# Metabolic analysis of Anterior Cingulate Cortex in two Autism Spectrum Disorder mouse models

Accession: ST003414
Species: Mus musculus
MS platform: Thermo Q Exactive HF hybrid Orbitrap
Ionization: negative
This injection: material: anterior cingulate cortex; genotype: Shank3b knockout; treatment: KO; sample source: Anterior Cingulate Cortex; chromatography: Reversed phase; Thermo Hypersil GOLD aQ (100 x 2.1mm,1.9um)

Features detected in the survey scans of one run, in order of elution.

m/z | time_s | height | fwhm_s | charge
235.0409 | 288 | 1.5e5 | 6 | -
164.1087 | 288 | 1.7e5 | 11 | -
234.9896 | 288 | 1.2e5 | 24 | -
235.9054 | 289 | 2.1e5 | 6 | -
234.9148 | 289 | 1.1e5 | 6 | -
234.9818 | 291 | 1.6e5 | 2 | -
116.9520 | 291 | 2.2e5 | 3 | -
116.9071 | 295 | 1.8e5 | 4 | -
236.0432 | 295 | 1.8e5 | 3 | -
116.9318 | 295 | 2.6e5 | 1 | -
101.0612 | 297 | 5.6e5 | 11 | -
235.9118 | 297 | 2.3e5 | 3 | -
234.9872 | 297 | 1.5e5 | 10 | -
234.9143 | 298 | 1.4e5 | 3 | -
116.9523 | 298 | 2.0e5 | 5 | -
112.0521 | 299 | 5.4e5 | 24 | -
236.0435 | 299 | 1.5e5 | 1 | -
116.9056 | 299 | 2.0e5 | 4 | -
236.0366 | 300 | 2.3e5 | 2 | -
235.0386 | 300 | 1.4e5 | 2 | -
116.9310 | 300 | 2.4e5 | 3 | 1
116.9070 | 301 | 1.9e5 | 3 | -
116.9523 | 302 | 2.0e5 | 4 | -
235.9121 | 302 | 2.0e5 | 2 | -
293.1151 | 302 | 2.1e5 | 8 | 1
234.9145 | 302 | 1.2e5 | 2 | -
236.0399 | 303 | 2.6e5 | 2 | -
234.9819 | 303 | 1.8e5 | 3 | -
160.9392 | 303 | 1.6e5 | 4 | -
101.0612 | 306 | 6.0e5 | 11 | -
235.9088 | 306 | 2.7e5 | 20 | -
234.9112 | 306 | 1.7e5 | 21 | -
234.9149 | 307 | 1.2e5 | 2 | -
283.0692 | 308 | 3.7e5 | 12 | -
282.2528 | 308 | 1.1e5 | 573 | -
236.0392 | 309 | 2.6e5 | 5 | -
116.9051 | 309 | 1.8e5 | 5 | -
116.9507 | 310 | 1.9e5 | 4 | -
382.5512 | 310 | 2.2e5 | 14 | 2
116.9314 | 311 | 2.4e5 | 1 | -
116.9062 | 311 | 2.0e5 | 6 | -
160.9392 | 311 | 1.8e5 | 7 | 1
101.0612 | 311 | 5.8e5 | 10 | -
234.9892 | 311 | 1.4e5 | 29 | -
383.1153 | 313 | 5.7e5 | 12 | -
116.9518 | 313 | 1.8e5 | 2 | -
235.9881 | 315 | 2.3e5 | 229 | -
234.9901 | 315 | 1.4e5 | 40 | -
235.0380 | 316 | 1.3e5 | 4 | -
116.9069 | 317 | 1.8e5 | 2 | -
116.9524 | 317 | 1.9e5 | 3 | -
235.9042 | 317 | 1.2e5 | 2 | -
160.9392 | 318 | 1.9e5 | 3 | -
112.0521 | 319 | 4.9e5 | 6 | -
236.0371 | 319 | 2.5e5 | 4 | 1
116.9513 | 319 | 2.0e5 | 2 | -
116.9312 | 319 | 2.0e5 | 2 | -
235.0384 | 320 | 1.4e5 | 2 | -
116.9056 | 320 | 2.0e5 | 3 | -
234.9098 | 320 | 1.7e5 | 5 | -
236.0436 | 321 | 1.9e5 | 4 | -
235.0453 | 321 | 1.1e5 | 3 | -
116.9226 | 323 | 4.2e5 | 1 | -
116.9515 | 323 | 1.9e5 | 3 | -
116.9069 | 325 | 1.9e5 | 7 | -
234.9621 | 325 | 1.1e5 | 17 | -
116.9523 | 325 | 2.0e5 | 4 | -
116.9241 | 325 | 1.1e5 | 6 | -
252.0885 | 326 | 1.5e5 | 6 | 1
971.3123 | 328 | 1.9e5 | 6 | 2
116.9512 | 328 | 2.0e5 | 4 | -
1001.3233 | 328 | 1.2e5 | 4 | 1
116.9311 | 329 | 2.5e5 | 1 | -
234.9873 | 330 | 1.2e5 | 20 | -
235.0393 | 330 | 1.5e5 | 5 | -
101.0612 | 330 | 6.3e5 | 16 | -
236.0365 | 330 | 2.3e5 | 7 | -
116.9056 | 331 | 1.9e5 | 8 | -
236.0433 | 331 | 1.8e5 | 2 | -
235.9099 | 331 | 2.7e5 | 10 | -
234.9126 | 331 | 1.6e5 | 12 | -
235.0450 | 331 | 1.2e5 | 3 | -
116.9524 | 332 | 1.9e5 | 2 | -
116.9224 | 332 | 4.9e5 | 1 | -
236.0391 | 333 | 2.7e5 | 8 | -
235.0402 | 333 | 1.7e5 | 11 | -
235.9057 | 334 | 2.1e5 | 4 | -
116.9508 | 334 | 1.8e5 | 5 | -
234.9083 | 334 | 1.3e5 | 4 | -
116.9216 | 336 | 5.6e5 | 5 | -
357.0899 | 336 | 2.7e5 | 6 | 1
487.1900 | 336 | 1.8e5 | 5 | 2
236.0426 | 337 | 2.2e5 | 5 | -
116.9067 | 337 | 1.8e5 | 6 | -
235.0442 | 337 | 1.4e5 | 3 | -
235.9090 | 338 | 2.6e5 | 6 | -
116.9510 | 339 | 1.8e5 | 3 | -
235.9125 | 340 | 1.9e5 | 9 | -
237.9782 | 340 | 2.0e5 | 200 | -
236.0362 | 341 | 2.0e5 | 4 | -
160.9392 | 341 | 2.0e5 | 24 | 1
235.9120 | 342 | 2.2e5 | 3 | -
234.9145 | 342 | 1.3e5 | 3 | -
495.1026 | 342 | 3.9e5 | 4 | 1
234.9085 | 343 | 1.4e5 | 2 | -
495.6040 | 343 | 1.5e5 | 3 | 1
234.9893 | 345 | 1.2e5 | 9 | -
992.3179 | 345 | 1.1e5 | 4 | 2
101.0612 | 345 | 6.4e5 | 24 | -
402.0702 | 346 | 2.2e5 | 4 | 2
234.9114 | 346 | 1.6e5 | 4 | -
236.0355 | 346 | 1.6e5 | 2 | -
116.9057 | 347 | 1.9e5 | 3 | -
236.0427 | 347 | 2.2e5 | 4 | -
234.9621 | 347 | 1.1e5 | 13 | -
341.0856 | 348 | 1.1e5 | 4 | -
116.9067 | 349 | 1.9e5 | 3 | -
188.0934 | 349 | 1.7e5 | 5 | -
296.1008 | 349 | 1.4e5 | 5 | -
390.1352 | 350 | 2.4e5 | 5 | 1
220.0656 | 350 | 3.0e5 | 4 | 1
235.9120 | 351 | 2.3e5 | 5 | -
234.9146 | 351 | 1.4e5 | 5 | -
235.9054 | 351 | 2.0e5 | 4 | 1
116.9515 | 351 | 2.0e5 | 6 | -
234.9081 | 351 | 1.2e5 | 4 | -
236.0390 | 351 | 2.7e5 | 5 | -
332.1262 | 351 | 1.9e5 | 5 | 1
235.0406 | 351 | 1.6e5 | 5 | -
116.9310 | 352 | 2.3e5 | 3 | -
116.9057 | 354 | 2.0e5 | 7 | -
234.9893 | 354 | 1.2e5 | 9 | -
236.0361 | 355 | 2.0e5 | 5 | -
115.9230 | 355 | 1.1e5 | 1 | -
235.9085 | 355 | 2.7e5 | 6 | -
418.1303 | 356 | 1.3e5 | 5 | 1
236.0430 | 357 | 2.0e5 | 3 | -
235.9124 | 357 | 1.9e5 | 4 | -
116.9070 | 357 | 1.6e5 | 2 | -
328.0462 | 358 | 1.7e5 | 4 | -
235.9056 | 359 | 1.9e5 | 3 | -
234.9081 | 359 | 1.1e5 | 3 | -
234.9152 | 359 | 1.2e5 | 4 | -
727.3406 | 359 | 1.8e5 | 5 | 1
116.9511 | 360 | 1.9e5 | 6 | -
363.1662 | 360 | 2.0e5 | 5 | 2
116.9072 | 361 | 1.6e5 | 3 | -
134.0477 | 361 | 1.4e5 | 6 | -
234.9886 | 361 | 1.3e5 | 15 | -
160.9392 | 361 | 2.0e5 | 6 | -
201.0260 | 362 | 9.7e5 | 450 | -
115.9254 | 362 | 1.2e5 | 9 | -
232.9760 | 363 | 3.7e5 | 187 | 1
121.0300 | 363 | 7.5e5 | 61 | -
235.9085 | 364 | 2.6e5 | 5 | -
236.0435 | 364 | 2.0e5 | 5 | -
234.9110 | 364 | 1.6e5 | 5 | -
116.9056 | 364 | 2.0e5 | 6 | -
115.8980 | 364 | 1.1e5 | 4 | -
101.0612 | 365 | 6.3e5 | 5 | -
234.9080 | 365 | 1.1e5 | 2 | -
235.9054 | 365 | 1.8e5 | 3 | -
202.0267 | 366 | 1.2e5 | 244 | -
234.9147 | 366 | 1.1e5 | 5 | -
172.9919 | 367 | 1.9e5 | 5 | -
116.9068 | 367 | 2.1e5 | 5 | -
116.9520 | 368 | 2.2e5 | 7 | -
379.0454 | 369 | 4.0e5 | 5 | -
160.9392 | 369 | 2.3e5 | 3 | 1
380.0431 | 369 | 7.3e5 | 6 | -
142.0667 | 369 | 5.8e5 | 6 | -
319.0243 | 369 | 2.6e5 | 6 | -
320.0214 | 369 | 2.3e5 | 5 | -
285.0863 | 369 | 2.1e5 | 6 | -
234.9887 | 369 | 1.2e5 | 30 | -
117.0541 | 369 | 1.1e5 | 5 | -
116.9250 | 369 | 1.2e5 | 6 | -
225.0650 | 369 | 1.1e5 | 5 | -
381.0415 | 370 | 1.3e5 | 6 | 1
115.8993 | 370 | 1.3e5 | 5 | -
403.5566 | 370 | 2.7e5 | 4 | 2
101.0612 | 371 | 6.8e5 | 8 | -
171.1396 | 372 | 1.6e5 | 652 | -
236.0376 | 372 | 2.5e5 | 4 | -
116.9510 | 372 | 2.0e5 | 4 | -
235.9129 | 372 | 1.5e5 | 2 | -
235.0393 | 372 | 1.5e5 | 4 | -
115.9429 | 372 | 1.2e5 | 4 | -
236.0427 | 373 | 2.3e5 | 2 | -
235.0446 | 373 | 1.3e5 | 2 | -
116.9057 | 374 | 2.1e5 | 7 | -
234.9818 | 374 | 1.9e5 | 2 | -
234.9106 | 374 | 1.6e5 | 12 | -
234.9898 | 374 | 1.2e5 | 25 | -
235.9082 | 375 | 2.6e5 | 12 | -
392.1509 | 376 | 1.2e5 | 4 | -
396.1278 | 376 | 1.6e5 | 4 | 1
235.9129 | 376 | 1.4e5 | 3 | -
234.9143 | 377 | 1.3e5 | 1 | -
404.1508 | 377 | 2.9e5 | 3 | 1
